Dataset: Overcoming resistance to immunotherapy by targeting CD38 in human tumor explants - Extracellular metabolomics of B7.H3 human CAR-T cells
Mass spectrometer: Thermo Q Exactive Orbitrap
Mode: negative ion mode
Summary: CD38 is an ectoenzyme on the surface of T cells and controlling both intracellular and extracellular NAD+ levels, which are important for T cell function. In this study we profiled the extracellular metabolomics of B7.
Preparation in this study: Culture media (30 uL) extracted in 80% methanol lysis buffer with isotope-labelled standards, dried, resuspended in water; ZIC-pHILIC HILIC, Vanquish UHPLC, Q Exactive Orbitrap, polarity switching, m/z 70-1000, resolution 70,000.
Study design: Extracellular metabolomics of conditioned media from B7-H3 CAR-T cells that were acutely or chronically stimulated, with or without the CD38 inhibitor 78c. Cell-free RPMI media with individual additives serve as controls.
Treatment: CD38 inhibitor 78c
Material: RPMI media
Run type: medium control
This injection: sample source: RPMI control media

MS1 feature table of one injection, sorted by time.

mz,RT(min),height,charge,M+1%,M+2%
76.970,0.23,1.1e6,-,-,-
137.940,0.27,1.1e6,-,-,-
128.035,0.27,6.6e5,-,-,-
128.035,0.45,7.3e5,-,-,-
128.035,0.55,7.4e5,-,-,-
143.915,0.55,2.9e5,-,-,-
137.940,0.57,1.2e6,-,-,-
107.036,0.57,9.1e5,-,-,-
232.924,0.57,6.6e5,-,-,-
132.056,0.57,6.2e5,-,-,-
145.052,0.57,3.9e5,-,-,-
171.067,0.57,3.0e5,-,-,-
121.052,0.57,2.9e5,-,-,-
131.036,0.57,2.9e5,-,-,-
133.052,0.57,2.7e5,-,-,-
163.062,0.57,2.6e5,-,-,-
148.051,0.57,2.5e5,-,-,-
76.970,0.59,1.3e6,-,-,-
89.024,0.61,7.1e5,-,-,-
116.928,0.71,2.5e6,-,-,-
132.056,0.81,3.1e5,-,-,-
131.036,0.81,2.5e5,-,-,-
98.024,0.83,4.8e5,-,-,-
137.940,0.87,1.0e6,-,-,-
76.970,0.95,1.2e6,-,-,-
166.054,1.21,1.8e6,-,-,-
273.882,1.21,3.1e5,-,-,-
272.882,1.23,1.5e6,-,-,-
137.940,1.43,1.0e6,-,-,-
287.142,1.59,2.3e6,2,35,-
280.636,1.59,5.0e5,-,-,-
286.134,1.59,4.3e5,-,-,-
143.915,1.59,3.3e5,-,-,-
395.243,1.59,2.7e5,-,-,-
109.040,1.61,2.1e6,-,-,-
106.041,1.61,1.9e6,-,-,-
122.036,1.61,1.3e6,-,-,-
136.051,1.61,1.3e6,-,-,-
121.052,1.61,1.2e6,-,-,-
148.051,1.61,1.1e6,-,-,-
